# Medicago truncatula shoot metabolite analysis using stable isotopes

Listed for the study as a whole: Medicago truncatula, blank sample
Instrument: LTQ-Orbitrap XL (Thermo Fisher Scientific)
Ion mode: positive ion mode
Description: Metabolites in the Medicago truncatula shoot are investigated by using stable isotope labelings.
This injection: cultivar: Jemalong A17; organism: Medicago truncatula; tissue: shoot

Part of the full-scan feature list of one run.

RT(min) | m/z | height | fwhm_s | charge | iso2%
24.25 | 712.272 | 2.4e5 | 10 | 1 | -
24.25 | 186.956 | 1.6e5 | 13 | - | -
24.25 | 184.573 | 1.4e5 | 8 | - | -
24.25 | 748.324 | 1.2e5 | 8 | - | -
24.25 | 158.961 | 1.1e5 | 13 | - | -
24.25 | 334.223 | 1.0e5 | 13 | - | -
24.29 | 441.174 | 2.8e5 | 9 | - | -
24.29 | 987.444 | 1.5e5 | 9 | - | -
24.29 | 727.294 | 1.5e5 | 11 | 2 | -
24.29 | 229.073 | 1.2e5 | 9 | - | -
24.29 | 724.339 | 1.1e5 | 11 | - | -
24.32 | 1108.555 | 4.7e5 | 11 | 1 | -
24.32 | 1091.528 | 4.5e5 | 9 | 1 | -
24.32 | 505.135 | 2.8e5 | 9 | 1 | -
24.36 | 417.176 | 2.2e5 | 9 | 1 | -
24.36 | 452.213 | 1.8e5 | 9 | - | -
24.36 | 711.280 | 1.7e5 | 9 | 2 | -
24.36 | 415.160 | 1.5e5 | 11 | - | -
24.36 | 457.156 | 1.4e5 | 11 | - | -
24.36 | 435.187 | 1.1e5 | 9 | - | -
24.40 | 499.203 | 6.3e5 | 9 | 1 | -
24.40 | 1121.539 | 6.0e5 | 9 | 1 | 20
24.40 | 572.292 | 4.7e5 | 9 | - | -
24.40 | 973.465 | 3.7e5 | 9 | 1 | -
24.40 | 705.277 | 3.3e5 | 11 | 1 | -
24.40 | 473.202 | 2.8e5 | 11 | 1 | -
24.40 | 1138.565 | 2.7e5 | 9 | 1 | -
24.40 | 580.246 | 2.5e5 | 9 | 2 | -
24.40 | 481.265 | 2.4e5 | 20 | 1 | -
24.40 | 843.438 | 2.2e5 | 11 | 1 | -
24.40 | 577.247 | 2.1e5 | 9 | - | -
24.40 | 1415.634 | 2.0e5 | 16 | 1 | 36
24.40 | 490.229 | 1.8e5 | 11 | 1 | -
24.40 | 297.110 | 1.3e5 | 9 | - | -
24.40 | 251.149 | 1.1e5 | 7 | - | -
24.44 | 562.193 | 6.2e5 | 11 | 1 | -
24.44 | 723.288 | 3.4e5 | 11 | 1 | -
24.44 | 377.181 | 2.1e5 | 13 | 1 | -
24.44 | 1121.575 | 1.8e5 | 9 | 1 | 22
24.44 | 410.145 | 1.2e5 | 11 | - | -
24.44 | 1283.592 | 1.0e5 | 9 | 1 | -
24.48 | 533.129 | 1.3e5 | 8 | - | -
24.48 | 607.333 | 1.1e5 | 13 | - | -
24.51 | 548.201 | 4.2e5 | 10 | 1 | -
24.51 | 1407.605 | 2.6e5 | 12 | 1 | 31
24.51 | 303.100 | 2.6e5 | 10 | 2 | -
24.51 | 974.895 | 1.2e5 | 8 | 2 | -
24.51 | 225.149 | 1.1e5 | 15 | - | -
24.54 | 735.256 | 5.0e5 | 12 | 1 | 8
24.54 | 519.332 | 3.2e5 | 12 | 1 | -
24.54 | 603.214 | 2.3e5 | 12 | 1 | -
24.54 | 929.475 | 1.9e5 | 12 | 1 | 16
24.54 | 501.322 | 1.4e5 | 12 | 1 | -
24.54 | 431.189 | 1.3e5 | 10 | - | -
24.54 | 1319.602 | 1.2e5 | 8 | 2 | -
24.54 | 426.234 | 1.1e5 | 12 | - | -
24.54 | 473.327 | 9.7e4 | 12 | 1 | -
24.54 | 797.433 | 9.6e4 | 12 | 1 | -
24.58 | 586.204 | 5.2e5 | 8 | 1 | -
24.58 | 867.298 | 4.2e5 | 10 | 1 | -
24.58 | 1061.517 | 3.4e5 | 10 | 1 | 18
24.58 | 1386.125 | 3.4e5 | 10 | 1 | 10
24.58 | 153.959 | 1.8e5 | 10 | - | -
24.58 | 720.275 | 1.6e5 | 12 | 2 | -
24.58 | 388.161 | 1.2e5 | 11 | - | -
24.58 | 514.286 | 1.2e5 | 11 | - | -
24.58 | 154.070 | 1.1e5 | 10 | - | -
24.61 | 341.139 | 3.6e5 | 9 | 1 | -
24.61 | 624.229 | 3.6e5 | 11 | 1 | -
24.61 | 402.176 | 1.5e5 | 11 | - | -
24.61 | 311.128 | 1.4e5 | 11 | - | -
24.61 | 459.223 | 1.2e5 | 13 | - | -
24.61 | 455.316 | 1.1e5 | 13 | 1 | -
24.61 | 323.128 | 1.1e5 | 9 | - | -
24.61 | 519.242 | 9.7e4 | 11 | - | -
24.65 | 697.309 | 5.6e5 | 11 | 1 | -
24.65 | 727.294 | 3.2e5 | 11 | 2 | -
24.65 | 247.108 | 1.8e5 | 11 | - | -
24.65 | 282.097 | 1.2e5 | 11 | - | -
24.65 | 629.185 | 1.2e5 | 11 | - | -
24.65 | 434.202 | 1.1e5 | 13 | - | -
24.69 | 608.201 | 2.9e5 | 9 | 1 | -
24.69 | 493.226 | 2.8e5 | 9 | - | -
24.69 | 471.244 | 2.4e5 | 9 | - | -
24.69 | 652.228 | 2.2e5 | 9 | 1 | -
24.69 | 1415.634 | 2.1e5 | 11 | - | -
24.69 | 665.282 | 1.9e5 | 17 | 1 | -
24.72 | 476.250 | 4.7e5 | 11 | 1 | -
24.72 | 558.276 | 3.2e5 | 9 | - | -
24.72 | 368.192 | 2.4e5 | 9 | - | -
24.72 | 481.205 | 2.0e5 | 11 | 1 | -
24.72 | 373.147 | 1.5e5 | 9 | - | -
24.72 | 215.573 | 1.3e5 | 9 | - | -
24.72 | 563.232 | 1.1e5 | 7 | - | -
24.76 | 712.272 | 3.8e5 | 9 | - | -
24.76 | 481.192 | 3.3e5 | 9 | - | -
24.76 | 743.314 | 3.0e5 | 11 | 1 | -
24.76 | 593.213 | 2.0e5 | 9 | - | -
24.76 | 175.148 | 1.9e5 | 11 | - | -
24.76 | 569.281 | 1.7e5 | 9 | - | -
24.76 | 734.254 | 1.7e5 | 11 | - | -
24.76 | 161.154 | 1.6e5 | 9 | - | -
24.76 | 231.050 | 1.0e5 | 13 | - | -
24.76 | 537.255 | 1.0e5 | 9 | - | -
24.76 | 490.229 | 9.9e4 | 15 | 1 | -
24.76 | 516.208 | 9.8e4 | 11 | - | -
24.79 | 1028.493 | 1.4e5 | 8 | 1 | -
24.79 | 600.778 | 1.2e5 | 8 | 2 | -
24.83 | 447.093 | 6.1e5 | 11 | 1 | -
24.83 | 681.385 | 1.9e5 | 8 | 1 | -
24.87 | 1135.518 | 5.7e5 | 11 | 1 | 20
24.87 | 1416.629 | 5.1e5 | 8 | 1 | 28
24.87 | 502.265 | 2.9e5 | 13 | 1 | -
24.87 | 1421.585 | 1.6e5 | 8 | 1 | -
24.87 | 947.379 | 1.5e5 | 8 | 2 | -
24.87 | 1003.476 | 1.5e5 | 8 | - | -
24.87 | 989.460 | 1.4e5 | 8 | 1 | -
24.87 | 695.364 | 1.0e5 | 8 | - | -
24.87 | 1105.507 | 1.0e5 | 8 | 1 | -
24.90 | 474.234 | 6.5e5 | 11 | 1 | -
24.90 | 525.364 | 4.9e5 | 11 | 1 | -
24.90 | 535.145 | 4.1e5 | 11 | 1 | -
24.90 | 455.316 | 3.4e5 | 11 | 1 | -
24.90 | 191.143 | 3.0e5 | 8 | - | -
24.90 | 913.407 | 2.8e5 | 11 | 1 | -
24.90 | 990.491 | 2.7e5 | 11 | 1 | -
24.90 | 955.454 | 2.2e5 | 11 | 1 | -
24.90 | 209.154 | 1.9e5 | 22 | 1 | -
24.90 | 421.186 | 1.8e5 | 8 | 1 | -
24.90 | 440.250 | 1.7e5 | 8 | - | -
24.90 | 677.354 | 1.5e5 | 11 | 1 | -
24.90 | 823.412 | 1.4e5 | 8 | - | -
24.90 | 995.447 | 1.1e5 | 8 | - | -
24.90 | 874.368 | 1.0e5 | 8 | 2 | -
24.93 | 1270.607 | 5.7e5 | 11 | 1 | 27
24.93 | 139.287 | 2.1e5 | 11 | - | -
24.93 | 1275.563 | 2.0e5 | 15 | 1 | 21
24.93 | 540.198 | 1.7e5 | 11 | - | -
24.93 | 552.172 | 1.6e5 | 11 | - | -
24.93 | 611.364 | 1.3e5 | 11 | 1 | -
24.93 | 139.399 | 1.2e5 | 11 | - | -
24.93 | 666.781 | 1.0e5 | 13 | - | -
24.97 | 735.256 | 6.0e5 | 13 | 1 | 10
24.97 | 929.475 | 4.1e5 | 13 | 1 | 16
24.97 | 569.281 | 2.4e5 | 9 | 1 | -
24.97 | 1254.083 | 1.7e5 | 11 | 1 | -
24.97 | 556.193 | 1.1e5 | 9 | - | -
24.97 | 607.333 | 1.0e5 | 16 | 1 | -
24.97 | 586.308 | 9.8e4 | 9 | - | -
25.01 | 705.277 | 1.9e5 | 9 | 1 | -
25.01 | 663.374 | 1.2e5 | 9 | - | -
25.01 | 1319.602 | 1.1e5 | 9 | 2 | -
25.05 | 1402.649 | 6.7e5 | 11 | 1 | 30
25.05 | 603.214 | 5.9e5 | 11 | 1 | 5
25.05 | 1061.517 | 4.6e5 | 11 | 1 | 19
25.05 | 867.298 | 3.0e5 | 9 | 1 | -
25.05 | 1138.565 | 2.9e5 | 11 | 1 | 23
25.05 | 580.246 | 2.7e5 | 9 | 2 | -
25.05 | 1407.605 | 2.0e5 | 14 | 1 | 31
25.05 | 1386.125 | 1.8e5 | 9 | 1 | -
25.05 | 1223.570 | 1.6e5 | 11 | 1 | 28
25.05 | 1091.528 | 1.5e5 | 16 | - | -
25.05 | 433.244 | 1.5e5 | 9 | - | -
25.05 | 975.481 | 1.4e5 | 11 | 1 | -
25.05 | 1143.521 | 1.4e5 | 9 | 1 | -
25.05 | 441.161 | 1.3e5 | 11 | - | -
25.05 | 471.171 | 1.2e5 | 13 | - | -
25.05 | 253.180 | 1.2e5 | 9 | - | -
25.05 | 450.270 | 1.2e5 | 11 | - | -
25.05 | 153.959 | 1.1e5 | 9 | - | -
25.05 | 791.370 | 1.0e5 | 14 | - | -
25.09 | 455.226 | 2.6e5 | 11 | - | -
25.09 | 542.214 | 1.4e5 | 11 | - | -
25.09 | 709.272 | 1.3e5 | 9 | 1 | -
25.12 | 727.319 | 2.9e5 | 9 | 1 | -
25.16 | 1284.587 | 6.1e5 | 9 | 1 | 23
25.16 | 989.460 | 3.6e5 | 9 | 1 | -
25.16 | 1003.475 | 3.3e5 | 9 | 1 | -
25.16 | 857.417 | 2.4e5 | 9 | 1 | -
25.16 | 1289.542 | 2.1e5 | 9 | 1 | -
25.16 | 533.130 | 1.1e5 | 11 | - | -
25.20 | 726.297 | 4.0e5 | 9 | 1 | -
25.20 | 543.242 | 2.7e5 | 9 | 1 | -
25.20 | 503.249 | 2.6e5 | 11 | 1 | -
25.20 | 975.517 | 2.3e5 | 11 | 1 | 19
25.20 | 708.287 | 2.0e5 | 9 | - | -
25.20 | 180.031 | 1.5e5 | 9 | - | -
25.20 | 681.277 | 1.4e5 | 9 | 1 | -
25.20 | 168.523 | 1.3e5 | 9 | - | -
25.20 | 318.029 | 1.1e5 | 9 | - | -
25.20 | 323.008 | 1.1e5 | 9 | - | -
25.24 | 266.102 | 6.6e5 | 11 | 1 | -
25.24 | 474.234 | 5.6e5 | 9 | 1 | -
25.24 | 439.197 | 5.3e5 | 11 | 1 | -
25.24 | 248.081 | 3.5e5 | 9 | 2 | -
25.24 | 191.143 | 2.1e5 | 9 | - | -
25.24 | 1149.533 | 1.9e5 | 7 | 1 | -
25.24 | 288.084 | 1.1e5 | 9 | - | -
25.24 | 421.186 | 1.0e5 | 11 | - | -
25.27 | 843.440 | 1.1e5 | 11 | - | -
25.31 | 973.465 | 4.3e5 | 11 | 1 | -
25.31 | 735.256 | 3.7e5 | 17 | 1 | 9
25.31 | 1275.563 | 3.0e5 | 17 | 1 | 25
25.31 | 139.287 | 3.0e5 | 9 | - | -
25.31 | 841.423 | 2.8e5 | 11 | 1 | -
25.31 | 975.482 | 2.5e5 | 11 | 1 | 19
25.31 | 1254.082 | 2.5e5 | 9 | 1 | -
25.31 | 139.399 | 1.8e5 | 9 | - | -
25.31 | 1259.532 | 1.6e5 | 11 | 1 | 28
25.31 | 279.108 | 1.5e5 | 41 | - | -
25.31 | 658.765 | 1.2e5 | 9 | 2 | -
25.31 | 989.496 | 1.2e5 | 11 | - | -
25.31 | 1273.057 | 1.1e5 | 9 | - | -
25.31 | 457.156 | 1.0e5 | 13 | - | -
25.35 | 638.252 | 5.5e5 | 11 | 2 | -
25.35 | 481.205 | 2.6e5 | 8 | 1 | -
25.35 | 523.348 | 1.4e5 | 21 | - | -
25.35 | 677.354 | 1.1e5 | 13 | - | -
25.38 | 1003.476 | 3.9e5 | 10 | 1 | 18
25.38 | 1157.500 | 3.3e5 | 10 | 1 | -
25.38 | 695.364 | 3.1e5 | 13 | 1 | 10
25.38 | 857.418 | 3.0e5 | 10 | 1 | -
25.38 | 989.460 | 2.7e5 | 10 | 1 | -
25.38 | 785.193 | 1.8e5 | 10 | 1 | -
25.38 | 397.244 | 1.1e5 | 10 | - | -
25.38 | 578.281 | 1.1e5 | 8 | - | -
25.41 | 439.577 | 2.6e5 | 12 | 2 | -
25.41 | 821.155 | 2.2e5 | 10 | 1 | -
25.41 | 502.286 | 1.7e5 | 8 | - | -
25.41 | 818.146 | 1.4e5 | 8 | - | -
25.41 | 659.328 | 1.3e5 | 8 | - | -
25.48 | 929.475 | 5.4e5 | 10 | 1 | 14
25.48 | 651.776 | 3.2e5 | 11 | 2 | -
25.48 | 1207.576 | 3.2e5 | 10 | 1 | -
25.48 | 510.224 | 1.7e5 | 11 | 1 | -
25.48 | 121.281 | 1.0e5 | 11 | - | -
25.52 | 1245.553 | 3.4e5 | 11 | 1 | 20
25.52 | 1061.518 | 2.6e5 | 11 | 1 | 14
25.52 | 813.428 | 1.8e5 | 11 | 1 | -
25.52 | 827.444 | 1.6e5 | 13 | 1 | -
25.55 | 580.247 | 6.5e5 | 9 | 2 | -
25.55 | 335.160 | 4.5e5 | 11 | 1 | -
25.55 | 357.155 | 4.4e5 | 11 | - | -
25.55 | 550.270 | 2.9e5 | 9 | 2 | -
25.55 | 1143.521 | 2.9e5 | 9 | 1 | -
25.55 | 650.270 | 2.7e5 | 9 | 2 | -
25.55 | 503.337 | 2.6e5 | 9 | - | -
25.55 | 683.401 | 2.3e5 | 9 | 1 | -
25.55 | 253.144 | 2.1e5 | 9 | - | -
25.55 | 1192.566 | 1.9e5 | 9 | - | -
25.55 | 665.283 | 1.9e5 | 23 | 1 | -
25.55 | 271.154 | 1.9e5 | 11 | - | -
25.55 | 989.497 | 1.7e5 | 11 | 1 | -
25.55 | 521.348 | 1.7e5 | 9 | - | -
25.55 | 975.481 | 1.6e5 | 9 | - | -
25.55 | 471.171 | 1.6e5 | 11 | - | -
25.55 | 441.161 | 1.5e5 | 11 | 1 | -
25.55 | 235.133 | 1.5e5 | 11 | - | -
25.55 | 521.130 | 1.4e5 | 11 | - | -
25.55 | 843.439 | 1.3e5 | 9 | - | -
25.55 | 124.616 | 1.2e5 | 9 | - | -
25.55 | 457.332 | 1.1e5 | 9 | - | -
25.59 | 441.174 | 4.7e5 | 9 | 1 | -
25.59 | 419.192 | 2.7e5 | 9 | - | -
25.59 | 249.061 | 1.9e5 | 16 | - | -
25.59 | 229.073 | 1.8e5 | 9 | - | -
25.59 | 191.143 | 1.7e5 | 10 | - | -
25.59 | 474.234 | 1.7e5 | 11 | - | -
25.59 | 153.128 | 1.7e5 | 9 | - | -
25.59 | 135.117 | 1.6e5 | 9 | - | -
25.59 | 461.145 | 1.4e5 | 8 | - | -
25.59 | 223.133 | 1.1e5 | 10 | - | -
25.59 | 800.392 | 1.0e5 | 8 | - | -
25.63 | 105.091 | 2.0e5 | 10 | - | -
25.63 | 299.092 | 1.3e5 | 8 | - | -
25.63 | 244.594 | 1.1e5 | 14 | - | -
25.63 | 523.276 | 1.1e5 | 10 | - | -
25.66 | 1127.491 | 3.9e5 | 9 | 1 | 24
25.66 | 677.354 | 3.1e5 | 9 | 1 | -
25.66 | 827.407 | 2.7e5 | 9 | 1 | -
25.66 | 459.223 | 2.5e5 | 11 | - | -
25.66 | 592.744 | 2.2e5 | 7 | 2 | -
25.66 | 631.349 | 1.8e5 | 9 | - | -
25.66 | 481.205 | 1.5e5 | 9 | - | -
25.66 | 649.359 | 1.3e5 | 7 | - | -
25.69 | 1123.541 | 6.1e5 | 17 | 1 | 9
25.69 | 776.331 | 4.8e5 | 8 | 2 | -
25.69 | 825.331 | 2.9e5 | 8 | 1 | -
25.69 | 476.250 | 2.2e5 | 10 | 1 | -
25.71 | 231.050 | 5.1e5 | 8 | - | -
25.71 | 817.408 | 4.2e5 | 8 | 1 | -
25.71 | 447.163 | 3.3e5 | 8 | 1 | -
25.71 | 391.197 | 2.6e5 | 10 | 1 | -
25.71 | 980.432 | 1.9e5 | 6 | 2 | -
25.71 | 855.353 | 1.9e5 | 6 | - | -
25.71 | 299.113 | 1.9e5 | 8 | - | -
25.71 | 400.150 | 1.4e5 | 8 | 2 | -
25.71 | 127.039 | 1.4e5 | 10 | - | -
25.71 | 195.102 | 1.3e5 | 8 | - | -
25.71 | 484.240 | 1.2e5 | 8 | - | -
25.71 | 397.109 | 1.1e5 | 10 | - | -
25.71 | 541.261 | 1.0e5 | 8 | - | -
25.74 | 632.281 | 6.2e5 | 8 | 2 | -
25.74 | 447.155 | 3.9e5 | 8 | 1 | -
25.74 | 1149.535 | 3.5e5 | 6 | 1 | 20
25.74 | 519.114 | 2.7e5 | 8 | 1 | -
25.74 | 463.127 | 2.3e5 | 8 | 1 | -
25.74 | 975.518 | 1.0e5 | 12 | - | -
25.74 | 462.119 | 1.0e5 | 8 | - | -
25.76 | 517.099 | 3.7e5 | 11 | 1 | -
25.76 | 409.228 | 9.8e4 | 8 | - | -
25.79 | 769.342 | 5.1e5 | 8 | 2 | -
25.86 | 1110.502 | 6.1e5 | 11 | 2 | -
25.86 | 651.375 | 6.1e5 | 13 | 1 | 8
25.86 | 121.393 | 4.1e5 | 11 | - | -
25.86 | 106.610 | 4.0e5 | 13 | - | -
25.86 | 681.386 | 3.5e5 | 11 | 1 | -
25.86 | 945.470 | 3.2e5 | 11 | 1 | -
25.86 | 573.203 | 3.1e5 | 9 | 1 | -
25.86 | 441.161 | 3.0e5 | 13 | - | -
25.86 | 611.365 | 2.8e5 | 18 | - | -
25.86 | 123.173 | 2.5e5 | 15 | - | -
25.86 | 941.476 | 2.5e5 | 14 | 1 | 11
25.86 | 279.108 | 2.4e5 | 13 | - | -
25.86 | 106.721 | 2.0e5 | 11 | - | -
25.86 | 605.369 | 1.7e5 | 13 | 1 | -
25.86 | 977.497 | 1.5e5 | 9 | 1 | -
25.86 | 799.439 | 1.5e5 | 13 | - | -
25.86 | 411.150 | 1.2e5 | 13 | - | -
25.86 | 1092.031 | 1.2e5 | 11 | - | -
25.86 | 121.504 | 1.1e5 | 11 | - | -
25.90 | 1073.518 | 1.1e5 | 16 | 1 | -
25.94 | 460.146 | 1.2e5 | 14 | - | -
25.94 | 442.265 | 1.1e5 | 9 | - | -
25.98 | 995.447 | 4.2e5 | 9 | 1 | 14
25.98 | 506.210 | 3.6e5 | 9 | - | -
25.98 | 677.354 | 3.1e5 | 9 | 1 | -
25.98 | 526.723 | 2.6e5 | 7 | 2 | -
25.98 | 827.407 | 2.1e5 | 9 | 1 | -
25.98 | 631.348 | 1.8e5 | 9 | - | -
25.98 | 457.207 | 1.6e5 | 12 | - | -
25.98 | 558.268 | 1.5e5 | 9 | 2 | -
25.98 | 649.359 | 1.4e5 | 9 | - | -
25.98 | 1051.470 | 1.4e5 | 9 | 2 | -
25.98 | 680.311 | 1.2e5 | 10 | - | -
26.02 | 431.134 | 3.1e5 | 10 | - | -
26.02 | 563.140 | 1.4e5 | 10 | - | -
26.02 | 679.298 | 1.3e5 | 12 | - | -
26.02 | 305.248 | 1.1e5 | 12 | - | -
26.06 | 1105.544 | 3.8e5 | 12 | 1 | 19
26.06 | 624.229 | 3.8e5 | 10 | 1 | -
26.06 | 674.297 | 2.6e5 | 10 | 2 | -
26.06 | 607.203 | 2.1e5 | 12 | - | -
26.06 | 629.185 | 1.7e5 | 10 | - | -
26.06 | 359.149 | 1.5e5 | 10 | - | -
26.06 | 973.501 | 1.0e5 | 12 | 1 | -
26.10 | 704.291 | 1.2e5 | 14 | 2 | -
26.10 | 751.303 | 1.1e5 | 7 | - | -
26.14 | 651.375 | 6.5e5 | 12 | 1 | -
26.14 | 106.610 | 6.2e5 | 12 | - | -
26.14 | 455.316 | 5.2e5 | 12 | 1 | -
26.14 | 978.459 | 4.6e5 | 7 | 2 | -
26.14 | 540.247 | 4.3e5 | 12 | 2 | -
26.14 | 106.721 | 3.2e5 | 12 | - | -
26.14 | 185.115 | 3.0e5 | 9 | - | -
26.14 | 647.380 | 1.7e5 | 12 | 1 | -
26.14 | 107.070 | 1.5e5 | 12 | - | -
26.14 | 959.988 | 1.4e5 | 14 | - | -
26.14 | 663.375 | 1.4e5 | 14 | 1 | -
26.14 | 619.385 | 1.3e5 | 12 | 1 | -
26.14 | 829.183 | 1.2e5 | 14 | 1 | -
26.14 | 1369.629 | 1.1e5 | 12 | 1 | -
26.18 | 519.733 | 6.1e5 | 12 | 2 | -
26.18 | 992.416 | 5.2e5 | 9 | 1 | 18
26.18 | 1043.438 | 4.8e5 | 12 | 1 | 18
26.18 | 441.161 | 3.5e5 | 12 | 1 | -
26.18 | 108.502 | 1.6e5 | 12 | - | -
26.18 | 526.229 | 1.6e5 | 14 | - | -
26.18 | 329.150 | 1.6e5 | 14 | 1 | -
26.18 | 605.369 | 1.5e5 | 12 | - | -
26.18 | 815.434 | 1.5e5 | 12 | - | -
26.18 | 461.145 | 1.2e5 | 9 | - | -
26.18 | 509.203 | 1.2e5 | 12 | - | -
26.18 | 439.321 | 1.0e5 | 12 | - | -
26.22 | 1001.460 | 3.3e5 | 9 | 1 | -
26.22 | 369.118 | 1.0e5 | 9 | - | -
26.22 | 440.213 | 9.9e4 | 9 | - | -
26.29 | 609.349 | 4.9e5 | 33 | 1 | -
26.29 | 563.140 | 3.3e5 | 11 | 1 | -
26.29 | 671.269 | 2.4e5 | 14 | 1 | -
26.29 | 606.349 | 1.9e5 | 11 | 1 | -
26.29 | 485.311 | 1.4e5 | 11 | - | -
26.29 | 461.239 | 1.4e5 | 14 | 1 | -
26.29 | 364.634 | 1.3e5 | 11 | 2 | -
26.29 | 311.113 | 1.0e5 | 9 | - | -
26.33 | 631.296 | 2.0e5 | 9 | 2 | -
26.33 | 611.304 | 1.6e5 | 11 | - | -
26.33 | 551.213 | 1.5e5 | 9 | - | -
26.33 | 571.312 | 1.4e5 | 14 | 1 | -
26.33 | 1261.586 | 9.9e4 | 9 | 1 | -
